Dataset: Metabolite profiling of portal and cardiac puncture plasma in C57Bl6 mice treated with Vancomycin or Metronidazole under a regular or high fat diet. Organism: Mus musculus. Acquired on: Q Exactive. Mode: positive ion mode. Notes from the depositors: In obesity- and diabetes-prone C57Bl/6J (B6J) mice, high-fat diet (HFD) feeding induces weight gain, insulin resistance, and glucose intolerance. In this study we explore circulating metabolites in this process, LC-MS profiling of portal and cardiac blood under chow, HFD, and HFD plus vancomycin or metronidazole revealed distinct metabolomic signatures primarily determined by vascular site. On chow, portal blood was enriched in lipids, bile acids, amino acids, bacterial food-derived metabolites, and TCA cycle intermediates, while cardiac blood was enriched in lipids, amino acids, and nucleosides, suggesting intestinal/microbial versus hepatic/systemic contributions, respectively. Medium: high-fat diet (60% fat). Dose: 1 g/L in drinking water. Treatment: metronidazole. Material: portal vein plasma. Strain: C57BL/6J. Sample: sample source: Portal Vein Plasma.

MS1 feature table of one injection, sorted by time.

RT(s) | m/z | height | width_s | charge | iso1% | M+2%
484 | 546.350 | 2.9e5 | 3 | 1 | 31 | -
484 | 204.675 | 2.1e5 | 3 | 2 | 18 | -
484 | 562.344 | 3.9e5 | 3 | 1 | 29 | -
484 | 154.047 | 2.8e5 | 2 | - | - | -
484 | 418.294 | 1.8e5 | 4 | 2 | 51 | -
485 | 116.034 | 4.7e5 | 2 | - | - | -
485 | 578.318 | 2.5e5 | 3 | 1 | 26 | -
485 | 358.206 | 1.9e5 | 3 | - | - | -
485 | 131.044 | 1.9e5 | 2 | - | - | -
485 | 120.003 | 5.8e5 | 5 | - | - | -
485 | 354.137 | 2.6e5 | 3 | 1 | 19 | -
485 | 541.367 | 1.9e5 | 4 | - | - | -
485 | 87.055 | 1.1e6 | 2 | 1 | 4 | -
485 | 302.157 | 2.0e5 | 3 | - | - | -
485 | 138.015 | 2.0e5 | 3 | - | - | -
485 | 88.039 | 1.9e5 | 5 | - | - | -
485 | 156.039 | 1.6e5 | 3 | - | - | -
485 | 478.060 | 6.0e5 | 3 | 1 | 19 | -
485 | 259.091 | 4.3e5 | 3 | 1 | 14 | -
485 | 536.332 | 2.2e5 | 4 | 1 | 28 | -
485 | 500.042 | 1.9e5 | 4 | - | - | -
485 | 362.214 | 1.8e5 | 4 | - | - | -
486 | 421.038 | 8.1e5 | 3 | 1 | 16 | 2
486 | 540.363 | 6.8e5 | 3 | - | - | -
486 | 152.067 | 2.7e5 | 3 | - | - | -
486 | 758.562 | 1.9e5 | 5 | - | - | -
486 | 383.962 | 4.4e5 | 6 | - | - | -
486 | 427.300 | 3.2e5 | 5 | 2 | 46 | -
486 | 147.021 | 1.8e5 | 2 | - | - | -
486 | 84.080 | 1.7e5 | 3 | - | - | -
486 | 175.082 | 7.5e5 | 3 | 1 | 5 | -
486 | 443.269 | 2.1e5 | 3 | - | - | -
486 | 171.148 | 1.2e6 | 18 | 1 | 11 | -
486 | 271.031 | 2.8e5 | 2 | - | - | -
486 | 391.064 | 2.1e5 | 6 | 1 | 21 | -
486 | 255.057 | 2.1e5 | 3 | - | - | -
486 | 349.115 | 1.7e5 | 3 | - | - | -
487 | 367.988 | 2.1e6 | 6 | 1 | 11 | 2
487 | 344.011 | 1.3e6 | 6 | 1 | 11 | -
487 | 233.075 | 7.5e5 | 9 | 1 | 9 | -
487 | 389.970 | 3.5e5 | 5 | - | - | -
487 | 323.999 | 2.2e5 | 5 | 1 | 7 | -
487 | 302.017 | 8.1e5 | 6 | 1 | 10 | -
487 | 146.979 | 1.9e5 | 21 | - | - | -
487 | 496.301 | 5.5e5 | 10 | 1 | 17 | -
487 | 169.057 | 1.8e6 | 1 | - | - | -
488 | 345.136 | 7.2e5 | 3 | 1 | 14 | 6
488 | 116.070 | 3.7e5 | 2 | - | - | -
489 | 171.185 | 8.6e5 | 42 | - | - | -
489 | 496.803 | 3.1e5 | 9 | - | - | -
489 | 125.986 | 1.7e5 | 18 | - | - | -
489 | 76.075 | 1.8e6 | 4 | 1 | 4 | -
489 | 90.054 | 8.3e5 | 8 | - | - | -
489 | 84.044 | 5.4e5 | 1 | - | - | -
490 | 151.143 | 3.9e5 | 2 | 1 | 5 | -
490 | 509.309 | 2.4e5 | 4 | 2 | 42 | -
490 | 418.294 | 1.6e5 | 3 | - | - | -
491 | 514.057 | 3.1e5 | 4 | 1 | 16 | -
491 | 467.230 | 1.8e5 | 2 | 2 | 49 | -
491 | 117.073 | 2.0e6 | 1 | - | - | -
491 | 492.075 | 1.2e6 | 3 | 1 | 19 | -
491 | 70.065 | 1.1e6 | 1 | - | - | -
491 | 127.049 | 7.5e5 | 3 | - | - | -
491 | 247.165 | 1.0e6 | 11 | - | - | -
492 | 187.029 | 1.9e6 | 4 | - | - | -
492 | 244.585 | 7.9e5 | 3 | - | - | -
492 | 171.075 | 7.3e5 | 4 | - | - | -
492 | 638.142 | 2.8e5 | 3 | - | - | -
492 | 203.113 | 2.4e5 | 4 | - | - | -
492 | 302.157 | 2.0e5 | 4 | - | - | -
492 | 193.057 | 1.6e5 | 3 | - | - | -
492 | 148.073 | 1.5e6 | 4 | 1 | 4 | -
492 | 101.070 | 1.5e6 | 4 | 1 | 3 | -
492 | 167.021 | 1.4e6 | 4 | - | - | -
492 | 272.206 | 2.5e5 | 5 | - | - | -
492 | 84.044 | 2.5e6 | 3 | 1 | 5 | -
492 | 168.005 | 4.2e5 | 5 | - | - | -
492 | 337.107 | 3.8e5 | 4 | - | - | -
492 | 290.157 | 2.1e6 | 3 | 1 | 16 | -
492 | 186.035 | 1.4e6 | 4 | - | - | -
492 | 488.164 | 1.2e6 | 4 | 1 | 27 | -
492 | 315.125 | 1.1e6 | 5 | - | - | -
492 | 207.013 | 9.3e5 | 4 | - | - | -
492 | 219.096 | 7.9e5 | 3 | - | - | -
492 | 536.332 | 3.7e5 | 3 | 1 | 18 | -
492 | 102.054 | 2.8e5 | 4 | - | - | -
492 | 116.063 | 2.0e5 | 1 | - | - | -
492 | 242.021 | 1.9e5 | 3 | - | - | -
493 | 132.053 | 3.9e5 | 4 | - | - | -
493 | 245.087 | 2.8e5 | 4 | - | - | -
493 | 124.086 | 2.3e5 | 6 | - | - | -
493 | 191.039 | 2.2e6 | 6 | - | - | -
493 | 203.138 | 9.2e5 | 3 | 1 | 9 | -
493 | 170.055 | 4.4e5 | 5 | - | - | -
493 | 526.120 | 2.6e5 | 5 | - | - | -
493 | 527.139 | 2.2e5 | 3 | - | - | -
493 | 558.312 | 1.9e5 | 3 | - | - | -
493 | 461.069 | 4.3e5 | 3 | - | - | -
493 | 186.028 | 2.3e5 | 4 | - | - | -
493 | 510.146 | 2.1e5 | 4 | - | - | -
494 | 231.132 | 3.5e5 | 4 | - | - | -
494 | 269.693 | 1.8e5 | 3 | - | - | -
494 | 333.120 | 5.5e5 | 4 | 1 | 25 | -
494 | 359.089 | 3.1e5 | 5 | - | - | -
494 | 157.096 | 2.7e5 | 3 | - | - | -
494 | 141.958 | 3.2e5 | 7 | - | - | -
494 | 159.075 | 1.6e5 | 4 | - | - | -
495 | 138.052 | 1.8e6 | 3 | - | - | -
495 | 176.007 | 2.2e5 | 2 | - | - | -
495 | 512.332 | 1.6e6 | 4 | 1 | 27 | 4
495 | 160.034 | 1.4e6 | 3 | 1 | 9 | -
495 | 240.100 | 4.8e5 | 4 | - | - | -
496 | 534.313 | 1.1e6 | 3 | 1 | 32 | -
496 | 182.984 | 6.6e5 | 7 | - | - | -
496 | 360.135 | 5.8e5 | 3 | 1 | 20 | -
496 | 550.287 | 3.2e5 | 4 | 1 | 32 | -
496 | 276.178 | 2.3e5 | 3 | - | - | -
496 | 413.320 | 1.8e5 | 4 | - | - | -
496 | 465.282 | 1.8e5 | 2 | 2 | 48 | -
496 | 518.315 | 1.1e6 | 10 | 2 | 50 | -
496 | 217.128 | 4.1e5 | 2 | - | - | -
496 | 154.026 | 2.6e5 | 2 | - | - | -
496 | 90.054 | 6.3e5 | 9 | - | - | -
497 | 220.018 | 6.3e5 | 4 | - | - | -
497 | 222.015 | 2.2e5 | 4 | - | - | -
497 | 143.153 | 5.6e5 | 62 | - | - | -
498 | 117.101 | 2.9e5 | 4 | - | - | -
499 | 531.322 | 1.7e5 | 4 | - | - | -
500 | 207.206 | 2.5e5 | 3 | - | - | -
500 | 90.976 | 2.4e5 | 12 | - | - | -
500 | 105.103 | 1.3e6 | 4 | - | - | -
500 | 243.182 | 7.0e5 | 3 | 1 | 17 | 34
500 | 148.113 | 2.2e5 | 5 | - | - | -
500 | 126.054 | 2.0e5 | 25 | - | - | -
500 | 81.017 | 3.4e5 | 19 | - | - | -
501 | 199.156 | 3.3e5 | 4 | 2 | 34 | -
503 | 540.829 | 6.1e5 | 9 | 2 | 39 | -
504 | 357.294 | 8.0e5 | 4 | 1 | 20 | -
504 | 136.047 | 1.1e6 | 1 | - | - | -
504 | 276.142 | 3.2e5 | 3 | 1 | 13 | -
504 | 540.327 | 1.2e6 | 7 | 1 | 20 | -
504 | 385.289 | 6.5e5 | 6 | 1 | 20 | -
504 | 179.151 | 1.9e5 | 3 | 2 | 17 | -
505 | 139.987 | 6.1e5 | 12 | - | - | -
505 | 133.073 | 1.6e6 | 1 | - | - | -
505 | 375.713 | 1.5e6 | 4 | 2 | 38 | -
505 | 142.990 | 2.5e5 | 10 | - | - | -
505 | 184.071 | 1.6e5 | 3 | - | - | -
506 | 186.980 | 1.6e6 | 11 | - | - | -
506 | 750.417 | 2.9e5 | 4 | 1 | 39 | -
506 | 141.982 | 2.4e5 | 10 | - | - | -
506 | 172.030 | 2.4e5 | 8 | - | - | -
506 | 163.122 | 4.8e5 | 5 | - | - | -
506 | 185.988 | 2.2e5 | 12 | - | - | -
506 | 102.127 | 2.6e6 | 1 | - | - | -
506 | 133.073 | 2.3e6 | 1 | 1 | 5 | -
506 | 161.969 | 3.0e5 | 11 | - | - | -
506 | 152.021 | 2.4e5 | 7 | - | - | -
506 | 496.337 | 1.6e5 | 14 | - | - | -
507 | 416.195 | 2.5e6 | 4 | 1 | 15 | -
507 | 90.054 | 1.6e6 | 5 | - | - | -
507 | 547.264 | 7.0e5 | 3 | - | - | -
507 | 234.000 | 2.4e5 | 4 | - | - | -
507 | 525.282 | 2.2e5 | 3 | - | - | -
507 | 307.108 | 2.0e5 | 3 | - | - | -
507 | 301.099 | 1.9e5 | 3 | - | - | -
507 | 111.020 | 3.0e5 | 10 | - | - | -
507 | 123.080 | 2.4e5 | 28 | - | - | -
507 | 132.530 | 1.9e5 | 1 | - | - | -
507 | 102.127 | 2.7e6 | 1 | - | - | -
507 | 133.073 | 2.5e6 | 2 | 1 | 5 | -
507 | 143.958 | 5.9e5 | 10 | - | - | -
507 | 205.081 | 4.4e5 | 4 | - | - | -
507 | 176.040 | 3.7e5 | 4 | - | - | -
507 | 81.017 | 3.0e5 | 26 | - | - | -
508 | 264.148 | 8.9e5 | 4 | - | - | -
508 | 678.330 | 4.2e5 | 3 | 1 | 30 | -
508 | 114.066 | 3.9e5 | 6 | - | - | -
508 | 145.954 | 3.8e5 | 10 | - | - | -
508 | 518.314 | 3.0e5 | 7 | - | - | -
508 | 188.977 | 2.7e5 | 10 | - | - | -
508 | 264.141 | 2.1e5 | 3 | - | - | -
508 | 171.035 | 1.6e5 | 8 | - | - | -
508 | 140.995 | 7.4e5 | 7 | - | - | -
508 | 131.533 | 2.9e5 | 10 | - | - | -
508 | 75.099 | 5.9e5 | 9 | - | - | -
509 | 226.011 | 7.2e5 | 12 | - | - | -
509 | 139.122 | 4.6e5 | 93 | - | - | -
509 | 360.135 | 2.3e5 | 4 | - | - | -
509 | 228.006 | 2.7e5 | 12 | - | - | -
510 | 583.400 | 2.1e5 | 3 | 1 | 40 | -
510 | 181.987 | 1.8e5 | 15 | - | - | -
510 | 257.201 | 1.1e6 | 4 | 2 | 26 | -
510 | 189.122 | 6.3e5 | 4 | 1 | 10 | -
510 | 113.070 | 1.9e5 | 4 | - | - | -
511 | 329.152 | 1.8e5 | 3 | - | - | -
511 | 198.084 | 2.7e6 | 3 | 1 | 7 | -
511 | 220.065 | 2.6e5 | 4 | - | - | -
511 | 177.099 | 1.9e5 | 4 | - | - | -
511 | 217.103 | 1.7e5 | 17 | - | - | -
511 | 562.339 | 1.4e6 | 8 | 2 | 61 | -
511 | 292.203 | 1.1e6 | 4 | 2 | 31 | -
511 | 428.331 | 1.9e5 | 4 | 1 | 22 | -
512 | 214.058 | 5.7e5 | 2 | 1 | 7 | 9
512 | 173.077 | 3.1e5 | 19 | - | - | -
512 | 102.127 | 2.8e6 | 10 | - | - | -
512 | 146.080 | 4.3e5 | 5 | - | - | -
512 | 301.209 | 1.8e5 | 6 | - | - | -
512 | 175.107 | 3.1e5 | 4 | 1 | 20 | -
513 | 387.305 | 2.6e5 | 4 | 1 | 17 | -
513 | 116.070 | 5.4e5 | 18 | - | - | -
514 | 153.570 | 5.5e5 | 1 | - | - | -
515 | 343.085 | 1.3e6 | 4 | 1 | 17 | -
515 | 328.115 | 2.1e5 | 4 | 1 | 11 | -
515 | 154.067 | 3.6e5 | 3 | 2 | 17 | -
516 | 144.555 | 2.8e5 | 3 | - | - | -
516 | 194.095 | 2.2e5 | 5 | 2 | 23 | -
516 | 173.091 | 1.8e5 | 4 | 1 | 7 | -
516 | 174.580 | 1.6e5 | 4 | 2 | 23 | -
516 | 327.111 | 1.1e6 | 4 | - | - | -
516 | 288.103 | 3.8e5 | 4 | 1 | 20 | 6
516 | 609.251 | 1.9e5 | 3 | - | - | -
516 | 198.087 | 2.8e5 | 3 | 1 | 11 | -
518 | 102.127 | 2.6e6 | 2 | - | - | -
518 | 216.062 | 1.2e6 | 4 | 1 | 6 | -
518 | 104.070 | 7.4e5 | 1 | - | - | -
518 | 221.168 | 1.3e6 | 4 | 2 | 29 | -
518 | 357.005 | 2.2e5 | 5 | - | - | -
518 | 262.127 | 2.0e5 | 4 | 1 | 13 | -
519 | 355.009 | 4.0e5 | 5 | - | - | -
519 | 104.070 | 1.7e6 | 1 | - | - | -
519 | 75.099 | 5.7e5 | 6 | - | - | -
519 | 245.159 | 3.4e5 | 4 | 1 | 10 | -
520 | 584.352 | 1.6e6 | 10 | 2 | 58 | -
520 | 176.127 | 1.7e5 | 4 | 1 | 12 | -
520 | 256.211 | 7.8e5 | 4 | 1 | 13 | -
520 | 100.111 | 2.3e5 | 27 | - | - | -
520 | 104.070 | 2.5e6 | 2 | 1 | 5 | -
520 | 110.008 | 5.7e5 | 2 | - | - | -
520 | 253.182 | 3.6e5 | 4 | 2 | 28 | -
521 | 102.127 | 2.7e6 | 2 | - | - | -
521 | 104.106 | 7.1e5 | 11 | - | - | -
521 | 261.142 | 1.9e5 | 4 | - | - | -
521 | 284.206 | 5.0e5 | 6 | 2 | 28 | -
522 | 276.117 | 8.2e5 | 4 | 1 | 15 | -
522 | 195.122 | 6.8e5 | 460 | - | - | -
522 | 192.061 | 5.3e5 | 10 | 1 | 13 | 22
522 | 152.038 | 3.0e5 | 7 | - | - | -
522 | 110.008 | 1.2e6 | 5 | - | - | -
522 | 153.032 | 1.1e6 | 8 | 1 | 6 | -
522 | 94.044 | 3.2e5 | 2 | - | - | -
522 | 146.979 | 2.3e5 | 23 | - | - | -
522 | 128.018 | 1.3e6 | 3 | - | - | -
523 | 112.006 | 1.7e5 | 3 | - | - | -
523 | 102.127 | 2.7e6 | 3 | - | - | -
523 | 169.045 | 7.9e5 | 9 | - | - | -
523 | 144.981 | 3.8e5 | 21 | - | - | -
523 | 94.045 | 3.6e5 | 2 | - | - | -
523 | 111.009 | 2.1e5 | 5 | - | - | -
523 | 205.120 | 1.1e6 | 4 | - | - | -
524 | 226.103 | 7.2e5 | 3 | - | - | -
524 | 85.027 | 5.9e5 | 3 | - | - | -
524 | 128.019 | 1.2e6 | 4 | 1 | 16 | 16
524 | 145.049 | 4.8e5 | 5 | 1 | 11 | -
524 | 407.235 | 2.1e5 | 3 | - | - | -
524 | 171.042 | 1.9e5 | 3 | - | - | -
524 | 354.009 | 1.9e5 | 3 | - | - | -
524 | 330.146 | 2.7e5 | 3 | - | - | -
525 | 100.111 | 2.3e5 | 11 | - | - | -
525 | 118.064 | 2.1e5 | 65 | - | - | -
525 | 129.065 | 7.4e5 | 3 | - | - | -
525 | 166.052 | 2.6e6 | 2 | - | - | -
526 | 352.013 | 2.4e5 | 4 | - | - | -
526 | 248.147 | 1.3e6 | 3 | 1 | 15 | -
526 | 188.034 | 3.8e5 | 4 | - | - | -
526 | 272.206 | 3.1e5 | 4 | 1 | 22 | -
526 | 196.153 | 2.2e5 | 41 | - | - | -
527 | 370.997 | 4.0e5 | 4 | - | - | -
527 | 102.127 | 2.8e6 | 11 | - | - | -
527 | 262.163 | 2.1e6 | 3 | 1 | 12 | -
527 | 110.008 | 6.0e5 | 3 | - | - | -
527 | 606.365 | 1.7e6 | 8 | 2 | 56 | -
527 | 353.007 | 2.2e5 | 5 | - | - | -
528 | 159.076 | 6.3e5 | 4 | - | - | -
528 | 131.081 | 1.6e5 | 3 | - | - | -
529 | 167.012 | 1.5e6 | 1 | - | - | -
529 | 147.120 | 2.3e6 | 4 | - | - | -
530 | 132.138 | 2.6e5 | 4 | 1 | 14 | -
530 | 115.122 | 1.7e5 | 26 | - | - | -
531 | 221.168 | 2.4e5 | 4 | 2 | 29 | -
531 | 296.043 | 1.7e5 | 6 | - | - | -
531 | 84.959 | 6.0e5 | 2 | - | - | -
531 | 110.008 | 3.6e5 | 4 | - | - | -
531 | 145.169 | 3.0e5 | 63 | - | - | -
532 | 128.070 | 1.9e5 | 18 | - | - | -
533 | 584.854 | 2.7e5 | 5 | 2 | 56 | -
533 | 103.038 | 1.6e5 | 4 | - | - | -
533 | 239.062 | 3.6e5 | 3 | - | - | -
533 | 248.147 | 1.1e6 | 5 | - | - | -
533 | 296.053 | 2.0e5 | 4 | - | - | -
533 | 584.352 | 5.3e5 | 5 | - | - | -
533 | 189.086 | 5.3e5 | 4 | - | - | -
533 | 391.281 | 2.9e5 | 5 | - | - | -
534 | 163.109 | 2.5e6 | 5 | - | - | -
534 | 184.093 | 2.4e6 | 5 | 1 | 8 | -
534 | 323.215 | 1.8e6 | 2 | 1 | 17 | -
534 | 218.084 | 5.6e5 | 4 | - | - | -
534 | 345.197 | 4.2e5 | 2 | - | - | -
534 | 629.380 | 3.7e5 | 10 | 2 | 52 | -
534 | 639.778 | 1.8e5 | 4 | - | - | -
535 | 152.946 | 4.9e5 | 14 | - | - | -
535 | 255.942 | 2.7e5 | 8 | - | - | -
535 | 164.112 | 1.9e5 | 3 | - | - | -
535 | 159.943 | 1.8e5 | 4 | - | - | -
535 | 628.377 | 1.6e6 | 9 | 2 | 66 | -
535 | 122.546 | 4.6e5 | 3 | - | - | -
535 | 239.147 | 2.7e5 | 3 | - | - | -
535 | 141.065 | 1.2e6 | 6 | - | - | -
535 | 111.038 | 6.3e5 | 7 | - | - | -
535 | 102.033 | 4.6e5 | 3 | - | - | -
535 | 240.179 | 3.4e5 | 8 | - | - | -
535 | 200.067 | 2.8e5 | 4 | - | - | -
535 | 129.978 | 2.4e5 | 10 | - | - | -
536 | 84.959 | 1.5e6 | 5 | - | - | -
536 | 162.106 | 2.6e6 | 2 | - | - | -
537 | 90.525 | 1.7e5 | 6 | - | - | -
537 | 143.996 | 2.0e6 | 17 | 1 | 4 | -
537 | 142.026 | 3.6e5 | 13 | - | - | -
537 | 273.953 | 1.7e5 | 5 | - | - | -
537 | 132.101 | 3.0e5 | 11 | - | - | -
538 | 243.181 | 8.2e5 | 4 | 2 | 30 | -
538 | 126.989 | 3.4e5 | 16 | 1 | 15 | -
538 | 84.959 | 1.5e6 | 6 | - | - | -
538 | 176.164 | 8.5e5 | 3 | 1 | 7 | -
538 | 193.973 | 4.2e5 | 11 | - | - | -
538 | 296.968 | 1.8e5 | 5 | - | - | -
539 | 102.127 | 2.5e6 | 2 | - | - | -
539 | 185.022 | 1.2e6 | 9 | - | - | -
539 | 208.038 | 9.8e5 | 7 | - | - | -
539 | 606.365 | 4.3e5 | 9 | - | - | -
539 | 99.531 | 2.4e5 | 6 | - | - | -
539 | 171.005 | 1.9e5 | 9 | - | - | -
539 | 245.074 | 3.0e5 | 8 | - | - | -
539 | 341.288 | 6.3e5 | 4 | 1 | 18 | -
540 | 173.077 | 3.6e5 | 7 | - | - | -
540 | 217.103 | 1.8e5 | 8 | - | - | -
540 | 102.127 | 2.5e6 | 9 | - | - | -
541 | 606.867 | 2.9e5 | 11 | - | - | -
542 | 650.390 | 1.3e6 | 10 | 2 | 72 | -
542 | 127.122 | 6.8e5 | 4 | 1 | 11 | -
542 | 126.054 | 2.3e5 | 36 | - | - | -
542 | 90.054 | 2.1e5 | 61 | - | - | -
543 | 84.959 | 1.2e6 | 6 | - | - | -
544 | 330.145 | 1.6e5 | 3 | - | - | -
544 | 156.041 | 1.6e6 | 7 | - | - | -
544 | 81.017 | 2.7e5 | 10 | - | - | -
545 | 191.174 | 1.7e5 | 5 | - | - | -
545 | 273.119 | 7.8e5 | 4 | 1 | 13 | -
545 | 258.142 | 3.1e5 | 3 | - | - | -
545 | 491.302 | 2.8e5 | 2 | - | - | -
545 | 119.083 | 2.5e6 | 5 | - | - | -
545 | 202.037 | 2.3e5 | 1 | - | - | -
545 | 374.223 | 1.9e5 | 2 | - | - | -
545 | 159.945 | 1.7e5 | 3 | - | - | -
546 | 102.033 | 3.6e5 | 2 | - | - | -
546 | 628.879 | 3.5e5 | 10 | - | - | -
546 | 294.211 | 6.2e5 | 3 | - | - | -
546 | 100.075 | 2.1e5 | 63 | - | - | -
546 | 120.086 | 1.9e5 | 5 | - | - | -
547 | 118.094 | 6.2e5 | 2 | - | - | -
547 | 628.377 | 6.8e5 | 8 | 1 | 23 | -
547 | 173.091 | 3.5e5 | 3 | - | - | -
548 | 145.169 | 3.1e5 | 44 | - | - | -
548 | 276.201 | 1.8e6 | 4 | 1 | 14 | -
549 | 672.905 | 7.1e5 | 8 | 1 | 18 | -
549 | 114.091 | 1.9e5 | 186 | - | - | -
549 | 141.113 | 2.9e5 | 5 | - | - | -
549 | 629.381 | 1.7e5 | 2 | - | - | -
549 | 159.123 | 1.3e6 | 5 | 1 | 8 | -
549 | 673.405 | 3.3e5 | 8 | - | - | -
550 | 102.127 | 2.5e6 | 11 | - | - | -
550 | 672.404 | 1.1e6 | 8 | - | - | -
551 | 173.077 | 3.3e5 | 9 | - | - | -
551 | 278.216 | 4.3e5 | 4 | 1 | 11 | -
552 | 454.281 | 1.8e5 | 6 | - | - | -
552 | 243.181 | 2.7e5 | 4 | 2 | 25 | -
553 | 119.089 | 7.1e5 | 4 | - | - | -
553 | 75.099 | 5.1e5 | 1 | - | - | -
553 | 229.117 | 2.3e5 | 6 | 1 | 12 | -
553 | 214.084 | 2.4e5 | 5 | - | - | -
553 | 296.043 | 1.6e5 | 7 | - | - | -
554 | 112.086 | 6.2e5 | 1 | - | - | -
554 | 175.118 | 2.6e6 | 1 | - | - | -
555 | 241.029 | 4.2e5 | 6 | - | - | -
555 | 174.134 | 3.5e5 | 5 | - | - | -
556 | 279.202 | 5.6e5 | 4 | - | - | -
556 | 110.581 | 2.0e5 | 4 | - | - | -
556 | 113.090 | 1.9e5 | 5 | - | - | -
556 | 396.280 | 1.9e5 | 3 | - | - | -
556 | 140.606 | 8.6e5 | 4 | - | - | -
